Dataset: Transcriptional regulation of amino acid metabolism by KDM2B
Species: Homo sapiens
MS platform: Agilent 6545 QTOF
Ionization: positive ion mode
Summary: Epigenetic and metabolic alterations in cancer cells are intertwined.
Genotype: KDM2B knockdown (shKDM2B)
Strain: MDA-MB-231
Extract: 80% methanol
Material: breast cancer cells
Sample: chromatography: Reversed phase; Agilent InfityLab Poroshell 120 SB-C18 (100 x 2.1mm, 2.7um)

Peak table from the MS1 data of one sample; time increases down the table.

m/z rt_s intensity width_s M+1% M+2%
526.9402 465 2.2e5 5 - -
527.6097 465 1.9e5 6 - -
958.6700 465 1.6e5 4 - -
959.2727 465 1.3e5 5 - -
593.4341 466 1.0e6 5 - -
1184.3599 466 8.0e5 6 - -
951.2906 466 7.0e5 8 23 -
792.9073 466 5.9e5 7 - -
951.4876 466 5.6e5 8 20 -
394.1963 466 5.1e5 4 19 -
595.0581 466 4.7e5 8 - -
951.6882 466 4.6e5 8 - -
595.1836 466 3.0e5 7 - -
680.0648 466 2.9e5 4 - -
595.3093 466 2.6e5 6 - -
300.1800 466 2.6e5 51 - -
951.8896 466 2.6e5 6 - -
155.1064 466 2.0e5 141 - -
130.1590 466 1.7e5 25 - -
954.4924 466 1.7e5 8 - -
1189.1102 466 1.6e5 6 - -
908.6752 466 1.4e5 4 - -
954.2900 467 2.0e5 9 - -
793.2419 467 3.2e5 7 - -
292.1751 467 1.8e5 6 - -
613.4402 467 1.6e5 6 - -
584.9329 468 4.4e5 4 88 -
679.7799 468 4.3e5 8 - -
951.0901 469 5.7e5 9 - -
594.9338 469 4.9e5 8 - -
594.8085 469 4.7e5 9 - -
357.0878 469 3.3e5 5 - -
679.4942 469 2.9e5 7 - -
876.8950 469 2.1e5 3 48 -
466.0493 469 1.5e5 3 - -
1188.6101 469 1.5e5 6 - -
795.4124 469 1.3e5 14 - -
950.8894 469 6.0e5 4 - -
375.2231 469 4.6e5 5 - -
679.6370 469 4.3e5 9 - -
594.6863 469 4.0e5 5 - -
950.6927 469 3.2e5 5 - -
371.2067 469 3.1e5 5 48 -
679.3525 469 3.0e5 5 - -
792.4106 469 2.6e5 6 189 -
792.2445 469 1.9e5 5 222 -
524.2533 470 9.8e5 5 27 -
594.5604 470 2.7e5 3 - -
366.2021 470 1.8e5 4 - -
540.2492 471 2.4e5 4 30 -
235.1686 471 1.8e5 120 - -
817.3928 471 1.7e5 4 91 -
277.6355 471 1.4e5 4 - -
252.5750 471 2.7e5 16 - -
478.3884 471 1.4e5 35 - -
277.1179 472 2.7e5 5 - -
446.2601 473 2.6e5 5 29 -
412.2094 473 1.8e5 6 - -
415.2528 474 7.1e5 5 18 -
460.3105 474 5.0e5 4 24 -
465.2773 474 4.9e5 4 61 -
465.5295 474 4.9e5 4 - -
476.2867 474 3.0e5 4 22 -
206.0807 475 3.3e5 4 - -
292.1386 475 1.8e5 12 - -
373.2438 475 1.4e5 4 - -
302.1954 476 1.1e6 18 19 -
286.1642 476 3.3e5 16 15 -
314.1954 476 2.8e5 13 20 -
294.1904 476 6.6e5 76 - -
136.0615 476 3.0e5 113 - -
427.9106 476 1.8e5 13 - -
823.5966 477 5.8e5 6 - -
988.3141 477 5.6e5 6 - -
988.1151 477 5.4e5 6 12 -
658.8677 477 4.8e5 5 43 -
527.2955 477 4.8e5 5 - -
988.5128 477 4.6e5 5 - -
527.4954 477 4.3e5 5 - -
987.9089 477 4.3e5 6 28 -
706.0833 477 4.1e5 5 - -
120.0808 477 3.9e5 5 - -
706.2257 477 3.8e5 5 - -
823.4285 477 3.7e5 6 161 -
823.9275 477 3.3e5 6 - -
658.6168 477 3.2e5 6 93 -
527.0960 477 3.1e5 6 - -
617.9473 477 3.1e5 5 - -
706.3682 477 3.1e5 6 - -
988.7125 477 2.9e5 6 - -
706.5112 477 2.3e5 6 - -
823.2608 477 2.1e5 4 56 -
618.1979 477 2.1e5 5 - -
705.7950 477 1.7e5 4 33 -
439.4138 477 1.7e5 5 101 -
527.6968 477 1.7e5 6 - -
617.8227 477 1.7e5 6 54 -
877.8186 477 1.6e5 6 154 -
987.7112 477 1.5e5 5 - -
285.6096 478 6.5e5 17 63 -
705.9373 478 2.4e5 6 - -
991.3121 478 1.9e5 4 - -
274.1642 478 1.2e6 18 15 -
217.1069 478 4.9e5 5 - -
439.5804 478 2.3e5 5 27 -
167.1065 478 2.2e5 107 - -
991.5115 478 1.8e5 4 - -
667.0924 478 1.7e5 5 47 -
269.1376 478 1.7e5 26 - -
826.2607 478 1.6e5 4 - -
991.1127 478 1.5e5 5 23 -
618.0738 479 2.3e5 6 - -
803.3913 479 2.2e5 5 76 -
145.0494 479 1.5e5 109 - -
344.2065 479 1.5e5 56 - -
186.1124 480 7.7e5 4 - -
113.0598 480 7.0e5 5 - -
231.1696 480 6.7e5 4 - -
188.1278 480 3.8e5 12 23 -
233.1853 480 3.2e5 6 - -
316.1750 480 2.1e5 33 - -
913.4977 480 1.4e5 4 42 -
457.2529 481 3.8e5 4 42 -
369.2287 481 2.2e5 5 70 -
553.3398 481 1.8e5 4 70 -
255.1220 481 1.7e5 38 - -
308.7907 481 1.6e5 9 37 -
688.2980 483 2.1e5 4 35 -
257.1377 483 1.5e5 20 - -
177.1120 484 1.9e5 4 - -
424.1902 485 1.5e5 4 - -
848.3869 486 7.9e5 4 82 -
410.1735 486 6.3e5 4 24 -
212.5983 486 4.0e5 4 - -
382.1783 486 1.9e5 4 19 -
258.1517 487 2.3e5 4 32 -
213.1115 487 1.4e5 11 - -
167.0226 488 2.4e5 6 - -
756.3948 488 1.4e5 4 143 -
368.1631 488 1.6e5 4 22 -
194.1171 489 4.7e5 357 - -
364.2329 489 2.4e5 18 20 -
346.1854 489 2.2e5 81 - -
231.1221 489 1.7e5 11 - -
130.1591 489 1.6e5 6 - -
602.3212 490 2.4e5 4 104 -
183.1013 490 2.3e5 217 - -
481.2118 491 2.9e5 5 27 -
266.1592 491 2.2e5 23 - -
236.1125 491 8.5e5 5 10 -
599.3459 491 5.6e5 4 57 -
475.2393 491 3.2e5 4 20 -
192.1954 492 1.4e6 5 12 -
264.1438 492 3.1e5 6 - -
257.1855 493 4.2e5 6 - -
607.3143 493 1.7e5 4 70 -
249.7445 494 1.7e5 44 - -
218.1383 495 4.1e5 31 - -
840.4972 495 2.3e5 4 - -
292.1751 495 2.1e5 50 14 -
784.6650 495 1.6e5 8 - -
735.6229 495 1.4e5 4 - -
392.1611 496 5.9e5 4 19 -
529.2290 496 3.9e5 5 37 -
306.2274 496 2.4e5 6 15 -
358.7121 496 1.8e5 5 - -
490.2862 497 1.8e5 4 - -
451.2545 498 2.5e5 5 - -
332.1700 498 2.5e5 17 - -
360.2006 498 2.4e5 29 - -
520.3130 498 2.0e5 4 25 -
905.2251 498 1.7e5 8 - -
649.7595 498 1.6e5 3 - -
649.6181 498 1.5e5 7 - -
459.2789 498 5.2e5 4 22 -
504.3374 498 3.5e5 4 20 -
908.8606 498 1.8e5 5 - -
909.2626 498 1.7e5 4 - -
909.0613 498 1.5e5 7 - -
784.7299 498 1.4e5 6 - -
226.1587 499 4.3e5 6 - -
313.1546 501 4.5e5 4 27 -
182.1900 501 2.4e5 5 - -
571.2952 501 1.7e5 5 57 -
331.9878 501 1.2e6 77 67 -
745.4004 501 5.9e5 4 104 -
700.3925 501 1.5e5 4 65 -
559.3038 501 1.5e5 4 60 -
290.1957 502 5.5e5 22 - -
546.3088 502 5.4e5 4 66 -
364.2228 502 2.5e5 4 21 -
555.6459 502 2.0e5 4 95 -
497.4794 502 1.7e5 49 - -
948.2116 503 2.0e5 4 - -
758.9701 503 1.4e5 4 - -
249.4938 504 4.9e5 82 - -
438.2311 505 2.1e5 5 22 -
684.7841 506 4.3e5 4 71 -
692.7820 506 1.4e5 4 - -
332.6572 506 2.8e5 73 - -
460.1204 506 1.4e5 5 21 -
304.1752 507 7.4e5 16 15 -
276.1435 507 6.9e5 13 11 -
204.1227 508 1.1e6 5 11 -
192.1227 508 3.7e5 13 - -
203.1275 508 2.0e5 21 - -
549.7797 508 1.9e5 4 45 -
948.7096 508 1.9e5 4 - -
758.9686 508 1.3e5 4 - -
249.2428 508 6.7e5 78 - -
549.5293 508 1.9e5 4 76 -
948.9589 508 1.6e5 4 - -
732.3708 508 1.3e5 4 102 -
205.0030 509 5.1e5 318 - -
176.1429 509 2.2e5 49 - -
589.9834 510 1.4e5 4 88 -
657.7301 511 5.3e5 5 96 -
778.8242 511 2.5e5 4 68 -
493.5485 511 1.8e5 4 76 -
316.1749 511 1.7e5 10 - -
493.8000 511 1.6e5 5 - -
215.1274 511 1.5e5 53 - -
167.0226 511 2.6e5 22 - -
201.1117 511 2.0e5 32 - -
139.1114 511 1.7e5 11 - -
128.1069 512 6.0e5 22 - -
299.6255 513 2.7e5 19 62 -
288.1953 513 2.7e5 32 - -
109.1014 513 6.3e5 5 - -
325.2076 514 1.6e5 4 - -
182.0233 515 4.5e5 259 - -
276.1804 515 3.2e5 9 - -
360.2381 515 3.1e5 12 - -
139.0753 516 1.5e5 31 - -
374.2167 516 1.7e5 61 - -
359.2282 517 1.4e6 5 - -
332.2059 517 4.2e5 64 - -
434.2749 517 1.9e5 16 - -
575.1289 517 1.9e5 5 26 12
406.2425 517 1.8e5 15 33 -
113.0962 518 2.1e5 4 - -
794.8901 518 3.5e5 5 82 -
166.9848 518 2.5e5 6 - -
177.9803 518 2.5e5 395 - -
534.3112 518 1.4e5 4 31 -
550.1129 519 5.0e5 5 - -
530.2636 519 3.9e5 5 91 -
686.8868 519 3.4e5 4 122 -
160.0054 519 3.0e5 81 - -
471.2810 519 2.9e5 4 19 -
458.4280 519 2.8e5 5 57 -
550.3135 519 2.7e5 5 - -
458.2606 519 2.2e5 5 102 -
564.3395 519 1.8e5 4 23 -
915.5158 519 1.4e5 5 117 -
549.9114 520 5.0e5 5 - -
687.1387 520 4.8e5 5 47 -
503.3049 520 3.8e5 4 24 -
549.7123 520 3.2e5 5 16 -
114.0663 520 2.8e5 3 - -
366.1757 520 2.2e5 4 14 -
548.3641 520 1.9e5 4 - -
316.2267 520 1.6e5 18 - -
232.1539 521 3.3e5 28 12 -
652.3124 521 1.4e5 4 100 -
190.1072 521 2.4e5 6 - -
155.0700 521 2.3e5 4 - -
336.2011 521 2.2e5 17 - -
320.2065 522 2.2e5 40 20 -
167.1066 522 1.8e5 6 - -
382.0977 523 4.2e5 4 29 -
730.6493 523 1.5e5 3 52 -
238.1072 524 5.8e5 4 - -
761.1947 524 3.5e5 4 37 16
350.2068 524 2.9e5 4 20 -
570.5409 524 2.0e5 4 39 -
570.2898 524 1.8e5 3 80 -
668.1024 524 1.5e5 4 50 -
274.2006 525 7.3e5 11 - -
246.1698 525 6.7e5 12 16 -
595.8025 525 3.7e5 4 38 -
595.5508 525 2.8e5 4 89 -
793.7332 525 2.5e5 3 117 -
229.1428 525 2.1e5 12 - -
344.2537 526 2.9e5 4 18 -
213.1595 526 1.4e5 13 - -
373.2447 527 8.7e5 5 - -
366.1758 527 3.4e5 5 17 -
276.1435 528 4.9e5 12 - -
143.1066 528 3.2e5 7 - -
659.6544 528 3.3e5 5 107 -
625.9715 528 2.0e5 4 90 -
335.1056 530 8.1e5 6 - -
160.0424 530 7.6e5 4 - -
380.1632 530 7.3e5 5 - -
272.1313 531 6.9e5 4 16 -
346.2220 531 2.1e5 9 - -
418.2437 532 1.7e5 26 - -
460.1203 532 1.5e5 5 20 -
390.2112 533 1.7e5 63 - -
260.1855 533 3.1e5 27 13 -
583.5595 534 6.0e5 4 38 -
583.3090 534 5.2e5 4 84 -
568.3249 534 3.9e5 4 32 -
272.0334 534 3.3e5 4 - -
777.4090 534 3.2e5 4 112 -
240.0074 534 2.8e5 5 - -
97.0652 534 2.8e5 240 - -
366.2022 536 6.6e5 4 21 -
213.1115 536 1.5e5 13 - -
320.1702 536 1.3e5 23 - -
824.0736 537 1.5e5 5 123 -
330.1907 538 2.1e5 37 - -
697.3738 538 1.4e5 4 - -
830.4426 538 5.4e5 4 138 -
907.4912 538 2.1e5 6 107 -
848.4304 538 1.5e5 4 127 -
660.0321 538 1.4e5 4 100 -
258.1693 539 5.1e5 6 - -
303.2269 539 3.2e5 5 - -
547.3333 539 2.2e5 5 21 -
259.2379 539 2.1e5 4 31 -
286.2006 539 1.3e5 21 - -
644.7970 540 3.5e5 4 65 -
634.8586 540 1.7e5 4 - -
376.2244 541 4.7e5 4 20 -
799.7374 541 2.5e5 4 119 -
274.1641 541 2.1e5 40 17 -
664.3469 541 1.6e5 4 76 -
238.2007 541 1.4e5 4 - -
481.2117 541 3.5e5 4 22 -
364.2328 541 3.2e5 11 21 -
336.2011 541 3.0e5 10 18 -
346.1853 541 1.8e5 10 - -
107.0525 542 4.2e5 5 - -
774.6377 542 2.5e5 4 70 -
774.8867 542 2.4e5 4 - -
121.0680 542 2.2e5 4 - -
838.4266 543 2.4e5 4 62 -
838.6799 543 2.4e5 4 - -
474.7448 543 8.4e5 4 53 -
838.1795 543 1.3e5 4 53 -
334.1856 544 4.1e5 17 15 -
362.2170 544 3.5e5 17 21 -
204.1015 545 2.9e5 5 - -
369.2336 545 1.6e5 4 - -
466.5729 546 1.6e5 5 75 -
699.3560 546 1.5e5 5 85 -
381.1106 546 3.1e5 5 17 -
167.0226 546 2.4e5 14 - -
324.2014 546 1.5e5 11 - -
243.1224 546 1.4e5 127 - -
536.3094 546 1.3e5 4 - -
291.1158 547 7.9e5 4 - -
575.1294 548 3.6e5 5 18 -
352.2321 548 3.3e5 13 16 -
169.1221 548 2.7e5 5 - -
257.0916 548 2.6e5 5 - -
722.8369 548 1.5e5 3 64 -
129.0910 549 1.6e5 77 - -
250.1278 549 1.6e5 9 - -
404.2270 549 1.5e5 74 - -
810.4068 550 3.1e5 5 - -
810.1567 550 2.5e5 4 68 -
809.9067 550 1.7e5 6 - -
648.5271 550 1.5e5 3 - -
190.1797 550 1.2e6 6 - -
278.1937 550 9.8e5 6 13 -
276.0649 550 9.4e5 5 10 -
189.1289 550 8.3e5 5 - -
107.0858 550 6.5e5 6 - -
233.1904 550 5.8e5 6 - -
81.0704 550 5.8e5 5 10 -
245.0468 550 5.1e5 5 - -
261.1004 550 3.9e5 5 - -
229.0742 550 3.2e5 4 - -
94.0417 550 2.7e5 6 - -
248.2023 550 2.3e5 3 - -
188.1325 550 2.1e5 3 - -
236.1488 550 1.7e5 16 - -
277.1970 551 5.1e5 6 - -
288.1953 551 2.6e5 35 28 -
209.2007 551 2.6e5 7 20 -
360.2375 551 2.0e5 11 - -
292.2096 551 1.6e5 3 - -
272.1851 553 1.4e5 24 - -
215.0697 553 6.2e5 9 14 -
515.1684 553 5.3e5 6 23 -
303.2269 554 2.7e5 7 - -
702.6212 555 1.1e6 6 44 -
562.2982 555 8.9e5 6 - -
702.3697 555 6.9e5 6 126 -
562.4998 555 6.7e5 6 - -
562.0987 555 6.4e5 6 13 -
562.6999 555 4.4e5 6 - -
936.1552 555 2.5e5 6 153 -
290.1955 555 2.1e5 8 - -
562.8998 555 2.0e5 6 - -
468.7489 555 1.7e5 5 32 -
1080.0584 555 1.7e5 4 150 -
